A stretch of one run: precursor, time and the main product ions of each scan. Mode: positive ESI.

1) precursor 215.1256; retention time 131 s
very strong [over 70%]	215.126
medium [10 to 30%]	187.122, 84.960
weak [up to 10%]	192.949, 176.937, 151.937, 123.080, 74.096

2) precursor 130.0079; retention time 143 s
very strong [over 70%]	87.004
strong [30 to 70%]	113.964
medium [10 to 30%]	97.008, 96.009
weak [up to 10%]	125.961, 120.024, 111.968, 107.951, 106.963, 88.953, 86.006, 84.081, 84.045, 78.997, 77.999, 74.097, 60.056

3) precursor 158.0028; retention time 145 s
very strong [over 70%]	125.003
strong [30 to 70%]	106.992, 97.008
medium [10 to 30%]	146.961, 135.945, 128.951, 55.935
weak [up to 10%]	153.956, 125.961, 114.971, 107.950, 90.977, 90.948, 88.968, 78.997, 72.937, 56.965

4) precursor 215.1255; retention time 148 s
very strong [over 70%]	215.126
medium [10 to 30%]	187.122
weak [up to 10%]	192.948, 151.938, 84.960, 59.897

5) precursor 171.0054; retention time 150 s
very strong [over 70%]	150.014
strong [30 to 70%]	122.019
medium [10 to 30%]	149.940, 148.977, 132.004
weak [up to 10%]	131.930, 130.966, 125.961, 109.101, 99.003, 90.903, 89.940

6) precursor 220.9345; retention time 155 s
very strong [over 70%]	90.977
medium [10 to 30%]	174.985
weak [up to 10%]	197.999, 197.011, 83.907, 58.066

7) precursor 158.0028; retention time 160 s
very strong [over 70%]	125.002
strong [30 to 70%]	106.992, 97.008
medium [10 to 30%]	146.961, 135.945, 128.951, 55.935
weak [up to 10%]	153.956, 125.961, 114.971, 107.950, 90.976, 90.948, 88.968, 78.997, 72.937, 56.965

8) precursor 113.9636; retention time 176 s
very strong [over 70%]	71.029
strong [30 to 70%]	72.937
medium [10 to 30%]	96.081, 90.948, 80.035
weak [up to 10%]	113.964, 108.958, 100.024, 91.001, 79.054, 70.065, 69.070, 68.050, 62.024

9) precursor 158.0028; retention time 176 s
very strong [over 70%]	125.002
strong [30 to 70%]	106.992, 97.008
medium [10 to 30%]	146.961, 128.951, 55.935
weak [up to 10%]	153.956, 135.945, 125.961, 114.971, 111.968, 107.950, 90.976, 90.948, 88.968, 78.997, 73.945, 72.937, 56.965

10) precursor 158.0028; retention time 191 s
very strong [over 70%]	125.002
strong [30 to 70%]	106.992, 97.008
medium [10 to 30%]	146.961, 135.945, 128.951, 55.935
weak [up to 10%]	153.956, 125.961, 114.971, 107.950, 90.977, 90.948, 88.968, 78.997, 73.945, 72.937, 56.965

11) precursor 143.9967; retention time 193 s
very strong [over 70%]	88.023, 84.960, 79.018
strong [30 to 70%]	122.019
medium [10 to 30%]	121.966, 120.981, 120.023, 102.970, 70.013, 56.965
weak [up to 10%]	97.029, 97.008, 81.014, 80.016

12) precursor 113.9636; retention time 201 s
very strong [over 70%]	71.029
strong [30 to 70%]	72.937
medium [10 to 30%]	96.081, 90.948, 80.034
weak [up to 10%]	113.964, 108.958, 100.024, 91.001, 90.020, 81.014, 79.054, 70.065, 69.070, 62.024, 60.958

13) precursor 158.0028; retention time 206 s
very strong [over 70%]	125.002
strong [30 to 70%]	106.992, 97.008
medium [10 to 30%]	146.961, 135.945, 128.951, 55.935
weak [up to 10%]	158.003, 153.956, 148.018, 125.961, 114.971, 107.950, 90.976, 90.948, 88.968, 78.997, 72.937, 56.965

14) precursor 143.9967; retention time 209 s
very strong [over 70%]	79.018
strong [30 to 70%]	122.019, 88.023, 84.960
medium [10 to 30%]	120.024, 102.970, 70.013, 56.965
weak [up to 10%]	121.966, 120.981, 97.028, 97.008, 90.020, 81.014, 80.016, 60.045

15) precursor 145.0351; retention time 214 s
very strong [over 70%]	122.019
strong [30 to 70%]	84.960
medium [10 to 30%]	121.966, 102.970, 81.014
weak [up to 10%]	145.036, 120.981, 104.009, 97.008, 90.020, 62.929, 60.045

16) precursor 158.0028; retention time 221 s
very strong [over 70%]	125.003
strong [30 to 70%]	106.992, 97.008
medium [10 to 30%]	146.961, 135.945, 128.951, 90.977, 55.935
weak [up to 10%]	153.956, 125.961, 114.971, 107.950, 90.948, 88.968, 78.997, 72.938, 56.965

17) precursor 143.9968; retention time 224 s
very strong [over 70%]	79.018
strong [30 to 70%]	122.019, 88.023, 84.960
medium [10 to 30%]	102.970, 70.013, 56.965
weak [up to 10%]	121.966, 120.981, 120.024, 97.028, 97.008, 81.014, 80.016

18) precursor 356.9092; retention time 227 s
very strong [over 70%]	90.977
strong [30 to 70%]	220.934
medium [10 to 30%]	288.922
weak [up to 10%]	320.091, 227.128, 136.110, 93.914, 80.948, 51.909

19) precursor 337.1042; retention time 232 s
very strong [over 70%]	337.104
strong [30 to 70%]	80.948
weak [up to 10%]	276.182, 179.868, 89.894

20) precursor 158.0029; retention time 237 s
very strong [over 70%]	125.003
strong [30 to 70%]	106.992, 97.008
medium [10 to 30%]	146.961, 135.945, 128.951, 90.977, 55.935
weak [up to 10%]	153.956, 125.961, 114.972, 107.950, 102.091, 90.948, 88.969, 78.997, 72.937, 56.965

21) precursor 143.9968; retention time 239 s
very strong [over 70%]	79.018
strong [30 to 70%]	122.019, 88.023, 84.960
medium [10 to 30%]	121.966, 102.970, 70.013, 56.965
weak [up to 10%]	120.981, 120.024, 97.028, 97.008, 90.020, 81.014

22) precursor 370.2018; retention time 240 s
very strong [over 70%]	370.201
medium [10 to 30%]	90.977
weak [up to 10%]	248.897, 220.934, 80.948

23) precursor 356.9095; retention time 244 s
very strong [over 70%]	90.977
strong [30 to 70%]	220.935
medium [10 to 30%]	288.921
weak [up to 10%]	322.902, 251.850, 165.091, 121.064

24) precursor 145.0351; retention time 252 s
very strong [over 70%]	122.019
strong [30 to 70%]	121.966, 84.960
medium [10 to 30%]	90.020, 81.014
weak [up to 10%]	145.035, 120.981, 103.955, 102.970, 100.112, 97.008, 80.016, 62.929

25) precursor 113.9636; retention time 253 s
very strong [over 70%]	71.029
medium [10 to 30%]	96.081, 80.035, 72.937
weak [up to 10%]	113.963, 108.958, 100.024, 91.001, 90.948, 69.070, 62.024

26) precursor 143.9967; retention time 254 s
very strong [over 70%]	79.018
strong [30 to 70%]	88.023, 84.960
medium [10 to 30%]	122.019, 70.013, 56.965
weak [up to 10%]	121.966, 120.981, 120.024, 102.970, 97.028, 97.008, 90.020, 81.014, 80.016

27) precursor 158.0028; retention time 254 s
very strong [over 70%]	125.002
strong [30 to 70%]	106.992, 97.008
medium [10 to 30%]	146.961, 135.945, 128.951, 90.977, 55.935
weak [up to 10%]	153.956, 125.961, 114.971, 107.950, 102.091, 97.991, 90.948, 88.968, 78.997, 72.937, 60.045, 56.965

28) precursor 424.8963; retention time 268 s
very strong [over 70%]	90.977
strong [30 to 70%]	288.921, 220.934
weak [up to 10%]	113.954, 80.948, 58.069, 54.024

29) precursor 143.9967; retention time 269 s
very strong [over 70%]	79.018
strong [30 to 70%]	88.023
medium [10 to 30%]	122.019, 121.966, 84.960, 70.013, 56.965
weak [up to 10%]	120.981, 120.024, 102.970, 97.028, 81.014

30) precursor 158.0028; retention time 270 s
very strong [over 70%]	125.002
strong [30 to 70%]	128.951, 106.992, 97.008
medium [10 to 30%]	153.956, 146.961, 135.945, 102.091, 90.977, 55.935
weak [up to 10%]	125.961, 115.964, 114.971, 107.950, 90.947, 89.940, 88.968, 78.997, 72.937, 57.070, 56.965

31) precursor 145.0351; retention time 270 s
very strong [over 70%]	122.019
strong [30 to 70%]	121.966, 84.960
medium [10 to 30%]	102.970, 90.020, 81.014
weak [up to 10%]	145.035, 120.981, 104.009, 103.955, 100.112, 97.007, 89.021, 80.016, 79.018, 62.929

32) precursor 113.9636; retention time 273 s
very strong [over 70%]	71.029
strong [30 to 70%]	80.035
medium [10 to 30%]	72.937
weak [up to 10%]	100.024, 96.081, 91.001, 90.948, 70.065, 62.024

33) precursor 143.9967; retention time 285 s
very strong [over 70%]	79.018
strong [30 to 70%]	88.023
medium [10 to 30%]	122.019, 121.966, 84.960, 70.013, 56.965
weak [up to 10%]	120.981, 120.024, 102.970, 97.028, 81.014

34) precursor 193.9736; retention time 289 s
very strong [over 70%]	135.044
medium [10 to 30%]	58.066
weak [up to 10%]	170.973, 111.968, 107.049, 89.060

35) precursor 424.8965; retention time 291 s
very strong [over 70%]	90.977
strong [30 to 70%]	288.921, 220.935
weak [up to 10%]	170.982

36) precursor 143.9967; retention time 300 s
very strong [over 70%]	79.018
strong [30 to 70%]	88.023
medium [10 to 30%]	122.019, 121.966, 84.960, 56.965
weak [up to 10%]	120.981, 102.970, 97.028, 90.020, 81.014, 70.013

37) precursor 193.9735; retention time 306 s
very strong [over 70%]	135.044
medium [10 to 30%]	58.066
weak [up to 10%]	149.060, 107.049

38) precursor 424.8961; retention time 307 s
very strong [over 70%]	90.977
strong [30 to 70%]	288.920, 220.935
weak [up to 10%]	248.280, 229.980, 188.876, 183.213

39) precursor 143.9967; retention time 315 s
very strong [over 70%]	79.018
strong [30 to 70%]	88.023
medium [10 to 30%]	121.966, 84.960, 70.013, 56.965
weak [up to 10%]	122.019, 102.970, 97.028, 90.019, 81.014

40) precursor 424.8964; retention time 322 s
very strong [over 70%]	90.977
strong [30 to 70%]	220.934
medium [10 to 30%]	288.921
weak [up to 10%]	266.890, 256.173, 133.918, 83.113, 80.948, 61.049

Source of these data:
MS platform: Q Exactive
Run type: blank
Method: C18 RP UHPLC positive, Q Exactive
Title: Neurogerm Core buffer-stored samples.
MassIVE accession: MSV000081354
